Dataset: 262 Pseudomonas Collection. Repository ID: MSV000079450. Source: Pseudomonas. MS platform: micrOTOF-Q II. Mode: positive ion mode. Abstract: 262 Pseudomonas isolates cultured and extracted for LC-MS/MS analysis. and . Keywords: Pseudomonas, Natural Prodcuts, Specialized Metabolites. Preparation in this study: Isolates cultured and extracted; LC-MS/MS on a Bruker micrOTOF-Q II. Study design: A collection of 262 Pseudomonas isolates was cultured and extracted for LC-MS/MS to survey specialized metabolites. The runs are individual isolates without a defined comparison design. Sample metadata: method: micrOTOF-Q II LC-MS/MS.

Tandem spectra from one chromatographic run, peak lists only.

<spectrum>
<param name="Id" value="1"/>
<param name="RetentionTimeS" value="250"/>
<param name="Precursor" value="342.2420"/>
<moz>159.073 172.078 244.136 322.350 324.234 325.231 342.244</moz>
<rel_int>4 7 5 15 14 6 100</rel_int>
</spectrum>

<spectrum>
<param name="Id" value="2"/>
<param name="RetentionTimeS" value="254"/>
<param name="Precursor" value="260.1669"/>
<moz>175.065 188.072 258.155 260.168</moz>
<rel_int>15 3 3 100</rel_int>
</spectrum>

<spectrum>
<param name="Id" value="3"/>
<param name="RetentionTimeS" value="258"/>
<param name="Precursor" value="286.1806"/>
<moz>175.068 186.059 188.074 200.077 286.182</moz>
<rel_int>12 20 7 6 100</rel_int>
</spectrum>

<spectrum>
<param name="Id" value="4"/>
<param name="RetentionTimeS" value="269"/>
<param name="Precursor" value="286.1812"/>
<moz>175.066 186.059 286.181</moz>
<rel_int>18 21 100</rel_int>
</spectrum>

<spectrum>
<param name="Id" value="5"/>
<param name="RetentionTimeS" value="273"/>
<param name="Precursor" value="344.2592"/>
<moz>341.268 342.246 344.257</moz>
<rel_int>4 18 100</rel_int>
</spectrum>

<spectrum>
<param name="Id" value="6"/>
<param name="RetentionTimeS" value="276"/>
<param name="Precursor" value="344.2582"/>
<moz>159.071 326.245 342.244 344.257</moz>
<rel_int>6 4 10 100</rel_int>
</spectrum>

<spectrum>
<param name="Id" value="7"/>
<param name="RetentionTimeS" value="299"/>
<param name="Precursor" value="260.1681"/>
<moz>175.066 188.071 258.148 260.169</moz>
<rel_int>18 5 5 100</rel_int>
</spectrum>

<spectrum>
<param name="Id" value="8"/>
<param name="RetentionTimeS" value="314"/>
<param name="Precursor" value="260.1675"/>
<moz>175.066 188.072 260.168</moz>
<rel_int>17 5 100</rel_int>
</spectrum>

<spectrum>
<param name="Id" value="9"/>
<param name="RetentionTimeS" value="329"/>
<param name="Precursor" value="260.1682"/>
<moz>175.065 188.075 260.169</moz>
<rel_int>20 4 100</rel_int>
</spectrum>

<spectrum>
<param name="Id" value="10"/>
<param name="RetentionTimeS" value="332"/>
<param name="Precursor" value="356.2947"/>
<moz>354.278 356.295</moz>
<rel_int>15 100</rel_int>
</spectrum>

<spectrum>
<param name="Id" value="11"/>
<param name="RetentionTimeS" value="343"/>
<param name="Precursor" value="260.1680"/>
<moz>175.066 188.072 258.154 260.167</moz>
<rel_int>12 2 6 100</rel_int>
</spectrum>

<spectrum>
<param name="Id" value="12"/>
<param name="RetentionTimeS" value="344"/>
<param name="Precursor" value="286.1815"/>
<moz>175.068 186.060 188.075 284.292 286.182</moz>
<rel_int>16 18 8 11 100</rel_int>
</spectrum>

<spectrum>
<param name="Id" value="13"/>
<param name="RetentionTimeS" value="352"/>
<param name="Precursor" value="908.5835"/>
<moz>162.080 311.263 339.296 340.295 549.488 575.502 576.504 577.507 578.513 908.575</moz>
<rel_int>7 5 8 3 3 100 42 10 5 3</rel_int>
</spectrum>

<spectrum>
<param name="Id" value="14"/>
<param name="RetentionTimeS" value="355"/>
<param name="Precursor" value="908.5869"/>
<moz>162.079 265.253 311.262 334.088 339.290 575.501 576.507 577.515 578.518 908.582</moz>
<rel_int>6 3 4 3 8 100 38 14 5 5</rel_int>
</spectrum>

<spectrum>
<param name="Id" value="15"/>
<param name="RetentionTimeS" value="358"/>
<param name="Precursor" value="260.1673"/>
<moz>175.066 188.074 258.153 260.168</moz>
<rel_int>17 3 2 100</rel_int>
</spectrum>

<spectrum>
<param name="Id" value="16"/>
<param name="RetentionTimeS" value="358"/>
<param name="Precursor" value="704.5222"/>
<moz>239.240 294.279 313.278 325.279 547.469 548.465 563.501 564.505 565.506</moz>
<rel_int>3 4 3 3 12 2 100 46 7</rel_int>
</spectrum>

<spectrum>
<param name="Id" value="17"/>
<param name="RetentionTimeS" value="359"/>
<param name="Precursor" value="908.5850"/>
<moz>162.079 265.253 311.260 312.256 339.292 575.503 576.504 577.515 578.513 908.591</moz>
<rel_int>7 4 17 3 8 100 50 16 5 5</rel_int>
</spectrum>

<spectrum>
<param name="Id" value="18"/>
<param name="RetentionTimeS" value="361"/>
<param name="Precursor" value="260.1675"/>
<moz>146.067 147.072 175.066 188.074 258.158 260.168</moz>
<rel_int>3 2 13 6 4 100</rel_int>
</spectrum>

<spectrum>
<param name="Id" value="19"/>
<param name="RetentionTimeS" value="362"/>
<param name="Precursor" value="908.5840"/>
<moz>162.080 265.254 311.259 339.292 537.302 575.502 576.503 577.511 578.520 740.520 908.582</moz>
<rel_int>9 3 6 10 2 100 39 21 5 2 3</rel_int>
</spectrum>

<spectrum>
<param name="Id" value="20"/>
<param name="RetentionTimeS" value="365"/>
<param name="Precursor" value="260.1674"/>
<moz>175.067 188.076 189.082 258.154 260.168</moz>
<rel_int>14 2 2 4 100</rel_int>
</spectrum>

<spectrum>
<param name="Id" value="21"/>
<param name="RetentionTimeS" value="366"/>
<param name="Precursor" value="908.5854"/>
<moz>162.077 265.258 311.258 339.294 575.501 576.504 577.518 578.523 603.533 908.587</moz>
<rel_int>8 3 6 6 100 54 28 11 3 4</rel_int>
</spectrum>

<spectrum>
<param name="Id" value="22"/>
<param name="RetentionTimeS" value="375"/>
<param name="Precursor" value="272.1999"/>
<moz>159.069 270.187 272.199</moz>
<rel_int>5 36 100</rel_int>
</spectrum>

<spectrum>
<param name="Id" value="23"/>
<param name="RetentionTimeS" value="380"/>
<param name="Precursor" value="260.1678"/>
<moz>146.068 175.066 176.071 188.073 189.081 258.154 260.167</moz>
<rel_int>1 12 2 3 1 3 100</rel_int>
</spectrum>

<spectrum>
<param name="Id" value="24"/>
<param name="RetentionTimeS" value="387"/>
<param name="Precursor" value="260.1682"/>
<moz>147.072 175.066 176.069 188.073 258.161 260.168</moz>
<rel_int>2 15 2 4 3 100</rel_int>
</spectrum>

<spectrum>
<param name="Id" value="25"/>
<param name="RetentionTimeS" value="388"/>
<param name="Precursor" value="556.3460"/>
<moz>256.175 286.182 314.160 370.147 371.151 372.152 388.157 389.158 556.343</moz>
<rel_int>5 6 9 100 24 8 21 5 67</rel_int>
</spectrum>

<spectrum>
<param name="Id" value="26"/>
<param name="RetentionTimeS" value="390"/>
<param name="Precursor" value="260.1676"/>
<moz>147.068 175.066 176.069 258.150 260.168</moz>
<rel_int>1 20 2 3 100</rel_int>
</spectrum>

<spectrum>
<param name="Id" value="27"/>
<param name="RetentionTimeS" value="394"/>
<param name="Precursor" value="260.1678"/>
<moz>175.067 188.072 189.076 258.153 260.169</moz>
<rel_int>15 3 2 4 100</rel_int>
</spectrum>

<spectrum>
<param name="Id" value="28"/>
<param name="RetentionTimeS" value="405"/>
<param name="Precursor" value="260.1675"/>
<moz>175.063 188.072 260.166</moz>
<rel_int>11 3 100</rel_int>
</spectrum>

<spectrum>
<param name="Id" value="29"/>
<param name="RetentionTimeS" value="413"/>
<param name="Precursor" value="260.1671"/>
<moz>175.068 188.069 260.169</moz>
<rel_int>14 5 100</rel_int>
</spectrum>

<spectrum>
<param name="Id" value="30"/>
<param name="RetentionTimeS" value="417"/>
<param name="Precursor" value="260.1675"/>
<moz>175.067 188.077 258.155 260.167</moz>
<rel_int>14 3 4 100</rel_int>
</spectrum>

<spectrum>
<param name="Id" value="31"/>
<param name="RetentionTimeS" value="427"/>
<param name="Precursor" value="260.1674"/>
<moz>175.065 188.078 258.153 260.170</moz>
<rel_int>14 4 4 100</rel_int>
</spectrum>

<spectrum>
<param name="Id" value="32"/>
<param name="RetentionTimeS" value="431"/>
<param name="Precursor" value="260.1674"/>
<moz>175.068 188.076 260.169</moz>
<rel_int>11 5 100</rel_int>
</spectrum>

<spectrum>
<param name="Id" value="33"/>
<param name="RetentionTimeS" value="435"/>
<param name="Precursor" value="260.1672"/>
<moz>175.066 188.076 260.168</moz>
<rel_int>12 4 100</rel_int>
</spectrum>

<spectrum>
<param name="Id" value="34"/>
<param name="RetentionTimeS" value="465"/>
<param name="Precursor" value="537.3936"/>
<moz>369.212 537.396</moz>
<rel_int>1 100</rel_int>
</spectrum>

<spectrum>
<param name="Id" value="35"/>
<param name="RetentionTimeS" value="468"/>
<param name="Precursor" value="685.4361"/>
<moz>685.441</moz>
<rel_int>100</rel_int>
</spectrum>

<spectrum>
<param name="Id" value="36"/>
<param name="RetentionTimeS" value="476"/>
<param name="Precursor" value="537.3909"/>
<moz>369.206 537.397</moz>
<rel_int>3 100</rel_int>
</spectrum>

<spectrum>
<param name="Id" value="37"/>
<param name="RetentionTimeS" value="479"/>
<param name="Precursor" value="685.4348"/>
<moz>685.448</moz>
<rel_int>100</rel_int>
</spectrum>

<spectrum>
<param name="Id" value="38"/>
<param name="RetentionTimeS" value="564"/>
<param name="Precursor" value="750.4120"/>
<moz>631.432 653.323 654.322 655.326 693.357 694.357 695.354 696.362 709.387 710.388 711.385 712.386 713.383</moz>
<rel_int>1 3 1 2 9 4 5 1 100 40 56 14 2</rel_int>
</spectrum>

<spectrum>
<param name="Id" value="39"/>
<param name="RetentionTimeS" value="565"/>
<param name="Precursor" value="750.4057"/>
<moz>387.202 631.431 653.322 693.351 694.356 695.354 709.386 710.389 711.385 712.387 713.385</moz>
<rel_int>1 1 2 10 4 4 100 40 49 11 2</rel_int>
</spectrum>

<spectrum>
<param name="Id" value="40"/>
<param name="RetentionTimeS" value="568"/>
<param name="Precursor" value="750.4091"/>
<moz>631.427 653.318 693.353 694.356 695.350 709.386 710.389 711.383 712.386 713.384</moz>
<rel_int>1 2 9 3 5 100 41 51 12 1</rel_int>
</spectrum>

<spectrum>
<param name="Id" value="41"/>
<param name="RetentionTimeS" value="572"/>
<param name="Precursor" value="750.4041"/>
<moz>653.321 655.317 693.348 694.358 695.346 696.355 709.384 710.386 711.383 712.385 713.386</moz>
<rel_int>3 1 10 3 6 2 100 47 51 11 2</rel_int>
</spectrum>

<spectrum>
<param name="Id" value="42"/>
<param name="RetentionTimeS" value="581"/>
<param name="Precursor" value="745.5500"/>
<moz>195.007 265.258 308.295 339.290 575.502 577.517 603.536 604.539 605.544 606.554</moz>
<rel_int>5 5 8 7 13 8 100 41 16 6</rel_int>
</spectrum>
